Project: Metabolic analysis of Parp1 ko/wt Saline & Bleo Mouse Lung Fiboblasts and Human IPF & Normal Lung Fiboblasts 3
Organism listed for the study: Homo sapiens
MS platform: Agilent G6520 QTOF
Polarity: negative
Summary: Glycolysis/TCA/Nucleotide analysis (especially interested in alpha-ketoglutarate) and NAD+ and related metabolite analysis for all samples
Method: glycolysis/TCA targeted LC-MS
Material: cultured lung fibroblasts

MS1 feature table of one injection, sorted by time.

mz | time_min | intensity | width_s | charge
271.154 | 31.51 | 7.7e2 | 14 | -
293.175 | 31.51 | 7.3e2 | 15 | -
715.968 | 31.51 | 7.2e2 | 17 | -
329.093 | 31.51 | 6.2e2 | 19 | -
1036.061 | 31.51 | 6.1e2 | 11 | -
303.230 | 31.51 | 6.1e2 | 35 | -
387.018 | 31.51 | 6.0e2 | 22 | -
151.049 | 31.53 | 7.9e2 | 15 | -
757.978 | 31.53 | 7.5e2 | 87 | -
176.045 | 31.55 | 1.7e3 | 11 | -
330.924 | 31.55 | 6.4e2 | 8 | -
263.054 | 31.58 | 1.1e3 | 7 | -
177.036 | 31.58 | 8.0e2 | 9 | -
209.071 | 31.58 | 7.7e2 | 12 | -
223.022 | 31.58 | 6.9e2 | 9 | -
271.085 | 31.58 | 6.8e2 | 24 | -
828.987 | 31.58 | 6.8e2 | 32 | -
999.013 | 31.58 | 6.5e2 | 10 | -
199.170 | 31.65 | 7.3e2 | 55 | -
152.933 | 31.65 | 6.6e2 | 34 | -
262.060 | 31.65 | 5.9e2 | 14 | -
209.068 | 31.66 | 7.7e2 | 49 | -
325.022 | 31.66 | 7.5e2 | 8 | -
225.081 | 31.68 | 5.7e2 | 13 | -
177.040 | 31.70 | 7.9e2 | 12 | -
969.001 | 31.70 | 6.7e2 | 47 | -
994.021 | 31.75 | 7.5e2 | 11 | -
984.982 | 31.75 | 6.0e2 | 15 | -
225.077 | 31.76 | 7.0e2 | 18 | -
305.023 | 31.76 | 6.6e2 | 10 | -
298.999 | 31.78 | 6.6e2 | 21 | -
262.061 | 31.78 | 6.4e2 | 42 | -
725.995 | 31.78 | 6.0e2 | 42 | -
281.248 | 31.80 | 1.5e3 | 167 | -
171.101 | 31.80 | 9.4e2 | 52 | -
417.070 | 31.80 | 7.5e2 | 17 | -
325.016 | 31.80 | 7.0e2 | 7 | -
209.933 | 31.80 | 6.5e2 | 62 | -
723.978 | 31.81 | 6.4e2 | 16 | -
248.042 | 31.83 | 1.5e3 | 73 | -
263.052 | 31.83 | 1.1e3 | 7 | -
227.199 | 31.85 | 1.7e3 | 10 | -
151.053 | 31.85 | 7.3e2 | 19 | -
211.063 | 31.85 | 6.1e2 | 17 | -
136.931 | 31.86 | 6.6e2 | 14 | -
724.991 | 31.86 | 6.4e2 | 35 | -
265.149 | 31.86 | 6.3e2 | 15 | -
999.020 | 31.88 | 7.1e2 | 21 | -
271.156 | 31.88 | 6.4e2 | 33 | -
176.987 | 31.90 | 1.0e3 | 33 | -
223.021 | 31.90 | 7.8e2 | 12 | -
174.990 | 31.90 | 7.8e2 | 18 | -
469.947 | 31.90 | 7.2e2 | 10 | -
293.177 | 31.91 | 7.2e2 | 43 | -
208.071 | 31.95 | 1.5e3 | 96 | -
269.244 | 31.95 | 6.8e2 | 19 | -
299.003 | 31.96 | 9.0e2 | 44 | -
715.974 | 31.96 | 8.7e2 | 19 | -
173.955 | 31.96 | 5.9e2 | 5 | -
796.020 | 31.98 | 9.3e2 | 35 | -
999.007 | 32.00 | 7.2e2 | 15 | -
181.000 | 32.00 | 6.2e2 | 13 | -
994.024 | 32.00 | 5.9e2 | 28 | -
1008.003 | 32.01 | 1.3e3 | 63 | -
121.032 | 32.01 | 1.1e3 | 78 | -
195.029 | 32.01 | 6.8e2 | 5 | -
263.053 | 32.03 | 1.6e3 | 31 | -
143.107 | 32.03 | 1.3e3 | 22 | -
150.936 | 32.03 | 6.6e2 | 25 | -
316.059 | 32.03 | 6.2e2 | 49 | -
417.076 | 32.05 | 8.2e2 | 12 | -
183.006 | 32.05 | 7.0e2 | 13 | -
258.920 | 32.10 | 1.4e3 | 66 | -
417.071 | 32.10 | 1.0e3 | 56 | -
347.007 | 32.10 | 8.2e2 | 21 | -
1005.008 | 32.11 | 5.8e2 | 10 | -
325.019 | 32.15 | 7.6e2 | 29 | -
725.510 | 32.16 | 6.3e2 | 8 | -
726.509 | 32.16 | 6.2e2 | 15 | -
599.100 | 32.16 | 5.8e2 | 13 | 2
1034.985 | 32.18 | 8.7e2 | 7 | -
232.923 | 32.20 | 1.6e3 | 91 | -
136.933 | 32.20 | 8.2e2 | 39 | -
209.934 | 32.20 | 6.7e2 | 11 | -
274.050 | 32.21 | 1.2e3 | 65 | -
365.031 | 32.21 | 5.8e2 | 6 | -
286.910 | 32.23 | 1.0e3 | 97 | -
249.974 | 32.23 | 6.9e2 | 19 | -
1080.004 | 32.23 | 6.2e2 | 24 | -
223.018 | 32.23 | 6.0e2 | 12 | -
286.103 | 32.25 | 7.8e2 | 5 | -
152.935 | 32.25 | 6.7e2 | 40 | -
305.023 | 32.28 | 1.1e3 | 31 | -
999.024 | 32.28 | 8.0e2 | 14 | -
171.101 | 32.30 | 1.2e3 | 39 | -
235.180 | 32.30 | 1.1e3 | 8 | -
130.086 | 32.31 | 8.9e2 | 29 | -
345.089 | 32.31 | 8.6e2 | 42 | -
199.168 | 32.31 | 8.4e2 | 35 | -
286.105 | 32.33 | 6.2e2 | 9 | -
176.986 | 32.35 | 9.4e2 | 9 | -
174.990 | 32.35 | 9.3e2 | 15 | -
271.157 | 32.36 | 5.9e2 | 10 | -
724.488 | 32.40 | 8.8e2 | 37 | -
195.030 | 32.43 | 6.9e2 | 18 | -
177.039 | 32.46 | 1.0e3 | 38 | -
724.985 | 32.46 | 7.4e2 | 58 | -
305.021 | 32.48 | 1.5e3 | 16 | -
1031.012 | 32.48 | 1.1e3 | 24 | -
999.015 | 32.48 | 8.1e2 | 29 | -
709.937 | 32.48 | 7.1e2 | 13 | -
429.005 | 32.48 | 6.2e2 | 16 | -
994.030 | 32.48 | 6.2e2 | 25 | -
121.034 | 32.50 | 1.3e3 | 13 | -
976.002 | 32.50 | 1.1e3 | 6 | -
347.011 | 32.50 | 7.9e2 | 16 | -
262.062 | 32.50 | 7.6e2 | 28 | -
1092.134 | 32.50 | 7.5e2 | 10 | -
989.012 | 32.50 | 7.2e2 | 7 | -
858.972 | 32.50 | 6.5e2 | 14 | -
1010.018 | 32.50 | 5.9e2 | 58 | -
711.969 | 32.50 | 5.9e2 | 20 | 1
201.038 | 32.50 | 5.9e2 | 6 | -
1176.232 | 32.51 | 1.6e3 | 7 | -
357.930 | 32.51 | 9.2e2 | 19 | -
481.962 | 32.51 | 8.8e2 | 11 | -
286.100 | 32.51 | 7.7e2 | 17 | -
840.007 | 32.51 | 7.3e2 | 10 | -
303.233 | 32.51 | 6.4e2 | 22 | -
242.176 | 32.51 | 6.0e2 | 4 | -
150.934 | 32.53 | 9.0e2 | 11 | -
269.245 | 32.53 | 7.0e2 | 34 | -
828.987 | 32.53 | 6.7e2 | 61 | -
173.958 | 32.53 | 5.9e2 | 22 | -
263.050 | 32.56 | 1.2e3 | 6 | -
423.091 | 32.56 | 6.3e2 | 53 | -
305.244 | 32.59 | 7.1e2 | 12 | -
201.035 | 32.59 | 6.2e2 | 7 | -
116.971 | 32.61 | 1.4e3 | 83 | -
1008.002 | 32.61 | 1.3e3 | 90 | -
293.176 | 32.66 | 9.0e2 | 24 | -
195.906 | 32.66 | 7.0e2 | 23 | -
195.033 | 32.66 | 5.7e2 | 11 | -
281.247 | 32.68 | 1.6e3 | 37 | -
121.032 | 32.68 | 1.1e3 | 19 | -
298.999 | 32.68 | 9.6e2 | 43 | -
136.932 | 32.68 | 8.9e2 | 29 | -
357.927 | 32.68 | 8.3e2 | 21 | -
199.166 | 32.68 | 6.0e2 | 19 | -
263.052 | 32.69 | 1.5e3 | 15 | -
177.040 | 32.69 | 8.6e2 | 19 | -
339.027 | 32.69 | 7.6e2 | 30 | -
235.178 | 32.71 | 9.7e2 | 4 | -
250.037 | 32.74 | 7.6e2 | 20 | -
248.042 | 32.79 | 1.6e3 | 39 | -
116.072 | 32.79 | 5.9e2 | 57 | -
227.201 | 32.81 | 1.5e3 | 30 | -
174.989 | 32.81 | 8.6e2 | 35 | -
197.807 | 32.81 | 6.2e2 | 17 | -
387.014 | 32.81 | 6.1e2 | 35 | -
279.232 | 32.81 | 5.9e2 | 6 | -
435.080 | 32.84 | 9.6e2 | 22 | -
312.909 | 32.84 | 8.8e2 | 67 | -
969.004 | 32.84 | 7.5e2 | 24 | -
258.918 | 32.86 | 1.0e3 | 9 | -
469.942 | 32.86 | 6.7e2 | 27 | -
113.021 | 32.88 | 8.5e2 | 11 | -
603.956 | 32.88 | 8.4e2 | 34 | -
935.964 | 32.89 | 6.5e2 | 7 | -
357.933 | 32.89 | 6.1e2 | 12 | -
330.917 | 32.91 | 8.5e2 | 47 | -
158.083 | 32.91 | 6.6e2 | 12 | -
177.036 | 32.91 | 6.5e2 | 6 | -
757.979 | 32.93 | 7.6e2 | 27 | -
136.930 | 32.93 | 6.6e2 | 9 | -
481.963 | 32.93 | 6.5e2 | 24 | -
209.068 | 32.94 | 9.5e2 | 24 | -
725.507 | 32.94 | 8.8e2 | 41 | -
271.085 | 32.94 | 7.5e2 | 21 | -
994.029 | 32.94 | 7.2e2 | 94 | -
271.155 | 32.94 | 6.8e2 | 28 | -
171.102 | 32.96 | 1.2e3 | 7 | -
325.018 | 32.96 | 8.4e2 | 12 | -
330.913 | 33.01 | 8.1e2 | 8 | -
423.089 | 33.01 | 5.8e2 | 19 | -
603.963 | 33.03 | 8.1e2 | 7 | -
709.941 | 33.03 | 7.7e2 | 80 | -
92.927 | 33.03 | 6.6e2 | 23 | -
195.030 | 33.03 | 6.2e2 | 18 | -
274.051 | 33.04 | 1.3e3 | 50 | -
435.084 | 33.04 | 8.0e2 | 16 | -
724.481 | 33.04 | 7.5e2 | 15 | -
269.248 | 33.06 | 7.3e2 | 21 | -
152.932 | 33.06 | 7.0e2 | 18 | -
174.954 | 33.08 | 8.3e2 | 13 | -
250.039 | 33.08 | 7.6e2 | 8 | -
345.084 | 33.08 | 6.9e2 | 16 | -
271.089 | 33.08 | 6.7e2 | 8 | -
116.968 | 33.09 | 9.0e2 | 5 | -
339.030 | 33.09 | 7.4e2 | 16 | -
